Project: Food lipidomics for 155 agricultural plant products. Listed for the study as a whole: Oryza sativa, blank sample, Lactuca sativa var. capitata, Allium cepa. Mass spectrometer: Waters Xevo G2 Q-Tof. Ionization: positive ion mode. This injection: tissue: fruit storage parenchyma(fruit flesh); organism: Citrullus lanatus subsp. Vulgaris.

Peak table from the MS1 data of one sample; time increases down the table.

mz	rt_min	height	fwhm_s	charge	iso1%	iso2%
427.374	6.27	5.7e2	7	-	-	-
928.764	6.27	5.5e2	8	-	-	-
874.755	6.27	5.1e2	4	-	-	-
1022.795	6.27	4.9e2	3	-	-	-
886.763	6.28	1.0e3	4	-	-	-
855.665	6.28	9.3e2	6	1	32	-
847.720	6.28	7.8e2	14	-	-	-
879.645	6.28	6.2e2	6	-	-	-
183.152	6.28	4.8e2	3	-	-	-
581.452	6.28	4.4e2	6	-	-	-
932.771	6.28	3.3e2	5	-	-	-
872.730	6.29	1.0e3	5	-	-	-
1050.809	6.29	7.7e2	8	-	-	-
999.823	6.29	7.0e2	4	1	91	-
887.753	6.29	6.4e2	4	-	-	-
409.294	6.29	5.0e2	7	-	-	-
782.565	6.29	3.2e2	3	-	-	-
398.387	6.30	9.1e2	11	-	-	-
886.666	6.30	8.4e2	4	-	-	-
427.379	6.30	5.9e2	12	-	-	-
932.746	6.30	5.4e2	8	1	43	-
862.732	6.30	4.0e2	11	-	-	-
873.559	6.30	3.4e2	3	-	-	-
866.685	6.30	3.0e2	5	-	-	-
397.378	6.31	1.1e3	6	-	-	-
914.751	6.31	4.7e2	5	-	-	-
873.747	6.31	4.5e2	7	-	-	-
570.528	6.31	6.5e2	6	-	-	-
929.756	6.31	5.3e2	7	-	-	-
834.722	6.33	9.3e2	5	-	-	-
190.961	6.33	5.8e2	4	-	-	-
170.157	6.33	4.2e2	5	-	-	-
167.033	6.33	4.0e2	9	-	-	-
450.356	6.33	3.4e2	6	-	-	-
1026.835	6.33	3.0e2	5	-	-	-
787.609	6.34	8.1e2	7	-	-	-
835.711	6.34	7.2e2	6	-	-	-
1074.822	6.34	7.1e2	4	1	49	-
114.096	6.34	3.7e2	6	-	-	-
643.604	6.34	3.7e2	7	-	-	-
900.669	6.34	3.0e2	5	-	-	-
713.681	6.36	9.7e2	3	-	-	-
171.148	6.36	7.0e2	13	-	-	-
207.163	6.36	4.4e2	5	-	-	-
450.339	6.36	3.1e2	5	-	-	-
627.511	6.37	7.9e2	2	-	-	-
782.569	6.37	3.4e2	4	1	66	-
607.568	6.37	3.3e2	8	-	-	-
684.655	6.37	3.2e2	5	-	-	-
167.037	6.37	3.1e2	8	-	-	-
682.666	6.38	9.3e2	5	-	-	-
833.689	6.38	6.9e2	6	-	-	-
784.574	6.38	5.9e2	6	-	-	-
1008.792	6.38	5.2e2	6	-	-	-
648.594	6.38	4.7e2	4	-	-	-
651.640	6.39	6.5e2	5	-	-	-
535.426	6.39	5.3e2	8	-	-	-
648.609	6.40	9.1e2	4	1	50	-
758.570	6.40	6.2e2	14	-	-	-
936.561	6.40	4.3e2	7	-	-	-
419.314	6.40	4.0e2	3	-	-	-
668.594	6.40	2.9e2	3	-	-	-
842.645	6.41	7.5e2	3	-	-	-
646.567	6.41	6.8e2	4	-	-	-
647.574	6.41	5.3e2	3	-	-	-
650.645	6.41	4.5e2	4	-	-	-
519.294	6.42	4.0e2	4	-	-	-
758.552	6.42	3.9e2	4	-	-	-
833.219	6.42	3.7e2	4	-	-	-
338.339	6.42	3.4e2	3	-	-	-
650.627	6.43	8.8e2	4	-	-	-
832.230	6.43	8.2e2	2	-	-	-
834.234	6.43	6.5e2	5	-	-	-
694.650	6.43	5.3e2	3	-	-	-
908.726	6.43	4.2e2	3	-	-	-
1062.777	6.43	3.6e2	3	-	-	-
137.110	6.43	4.3e2	2	-	-	-
611.482	6.43	3.2e2	2	-	-	-
785.587	6.43	3.1e2	6	-	-	-
142.124	6.44	4.9e2	11	-	-	-
1029.726	6.44	4.0e2	4	-	-	-
199.175	6.44	7.8e2	2	-	-	-
338.350	6.44	4.9e2	4	-	-	-
582.490	6.44	4.4e2	2	-	-	-
872.688	6.44	4.2e2	2	-	-	-
1031.772	6.44	3.5e2	1	-	-	-
279.165	6.44	3.2e2	2	-	-	-
862.739	6.44	3.1e2	2	-	-	-
832.251	6.45	1.0e3	5	-	-	-
786.599	6.45	8.4e2	4	-	-	-
847.731	6.45	4.2e2	4	-	-	-
785.603	6.45	6.2e2	2	-	-	-
648.602	6.45	4.8e2	2	-	-	-
158.156	6.45	3.1e2	5	-	-	-
900.701	6.46	3.7e2	3	-	-	-
872.569	6.46	3.0e2	4	-	-	-
794.381	6.46	8.3e2	2	-	-	-
787.604	6.46	3.8e2	2	-	-	-
889.768	6.46	3.0e2	3	-	-	-
427.391	6.46	2.9e2	3	-	-	-
788.608	6.47	1.0e3	3	-	-	-
760.588	6.47	9.5e2	3	-	-	-
756.363	6.47	8.7e2	2	-	-	-
832.646	6.47	8.4e2	1	-	-	-
888.733	6.47	4.7e2	1	-	-	-
551.427	6.47	4.0e2	5	-	-	-
871.580	6.47	3.8e2	5	-	-	-
199.171	6.47	4.9e2	8	-	-	-
796.380	6.48	8.7e2	2	1	47	-
427.380	6.48	6.9e2	4	-	-	-
832.682	6.48	5.8e2	1	-	-	-
582.480	6.48	5.3e2	3	-	-	-
156.142	6.48	4.0e2	1	-	-	-
874.743	6.48	3.3e2	6	-	-	-
870.684	6.48	7.1e2	2	-	-	-
149.027	6.48	6.6e2	2	-	-	-
582.463	6.48	5.6e2	2	-	-	-
301.220	6.48	5.3e2	4	-	-	-
151.125	6.48	5.0e2	3	-	-	-
383.362	6.48	3.8e2	2	-	-	-
794.396	6.48	3.6e2	2	-	-	-
872.703	6.48	3.4e2	1	-	-	-
852.641	6.49	8.4e2	1	-	-	-
149.016	6.49	5.5e2	2	-	-	-
301.215	6.49	5.3e2	2	-	-	-
795.385	6.49	3.5e2	3	-	-	-
851.667	6.50	9.2e2	4	-	-	-
899.685	6.50	6.1e2	4	1	75	-
611.488	6.50	2.9e2	3	-	-	-
627.511	6.50	7.0e2	8	-	-	-
139.125	6.50	6.2e2	17	-	-	-
878.652	6.50	4.7e2	2	1	74	-
171.151	6.50	7.8e2	4	-	-	-
784.580	6.50	6.1e2	5	-	-	-
149.927	6.50	5.6e2	2	-	-	-
450.355	6.50	3.3e2	6	-	-	-
137.109	6.50	2.9e2	2	-	-	-
786.598	6.51	7.3e2	1	-	-	-
142.120	6.51	6.8e2	2	-	-	-
129.103	6.51	5.4e2	1	-	-	-
535.423	6.51	5.2e2	3	-	-	-
794.366	6.51	5.0e2	1	-	-	-
863.679	6.51	4.4e2	3	-	-	-
886.746	6.51	4.3e2	3	-	-	-
755.349	6.51	8.6e2	2	-	-	-
171.155	6.51	5.1e2	2	-	-	-
861.729	6.51	3.1e2	2	-	-	-
874.759	6.51	2.9e2	3	-	-	-
392.292	6.52	6.5e2	6	-	-	-
912.756	6.52	5.0e2	5	-	-	-
848.713	6.52	4.7e2	6	-	-	-
920.750	6.52	3.7e2	2	-	-	-
595.488	6.52	3.1e2	2	-	-	-
155.116	6.52	6.8e2	2	-	-	-
789.610	6.52	5.1e2	5	-	-	-
627.495	6.53	5.2e2	2	-	-	-
427.387	6.53	4.7e2	1	-	-	-
648.470	6.53	3.7e2	2	-	-	-
796.379	6.53	3.7e2	2	-	-	-
207.162	6.53	3.3e2	6	-	-	-
888.734	6.53	6.8e2	1	-	-	-
301.216	6.53	6.3e2	2	-	-	-
219.180	6.53	4.0e2	2	-	-	-
878.658	6.54	9.4e2	5	-	-	-
279.164	6.54	5.7e2	2	-	-	-
652.665	6.54	4.8e2	2	1	54	-
758.574	6.54	4.8e2	2	-	-	-
1055.763	6.54	3.9e2	3	-	-	-
156.119	6.54	3.7e2	3	-	-	-
690.505	6.54	3.0e2	1	-	-	-
874.706	6.54	2.9e2	1	-	-	-
626.507	6.54	9.5e2	15	-	-	-
912.770	6.54	5.4e2	3	1	39	-
863.661	6.54	4.9e2	1	-	-	-
583.471	6.54	3.2e2	5	-	-	-
338.335	6.54	3.0e2	3	-	-	-
582.475	6.54	8.8e2	1	-	-	-
156.139	6.54	4.4e2	2	-	-	-
149.932	6.55	1.1e3	10	-	-	-
760.574	6.55	8.3e2	8	-	-	-
209.082	6.55	5.8e2	2	-	-	-
555.434	6.55	4.8e2	2	-	-	-
830.649	6.55	7.8e2	2	-	-	-
535.432	6.55	6.4e2	3	-	-	-
873.736	6.55	6.3e2	2	-	-	-
953.794	6.55	5.5e2	2	-	-	-
653.671	6.55	3.0e2	3	-	-	-
872.716	6.56	8.7e2	2	-	-	-
279.156	6.56	7.6e2	1	-	-	-
984.782	6.56	6.1e2	2	-	-	-
775.265	6.56	4.3e2	2	-	-	-
475.432	6.56	3.2e2	3	-	-	-
858.676	6.56	1.1e3	2	-	-	-
128.110	6.56	8.0e2	1	-	-	-
871.566	6.56	4.8e2	4	-	-	-
1051.854	6.56	4.4e2	2	-	-	-
156.143	6.56	3.0e2	2	-	-	-
188.958	6.57	1.0e3	14	-	-	-
847.708	6.57	8.9e2	1	-	-	-
749.620	6.57	8.0e2	5	-	-	-
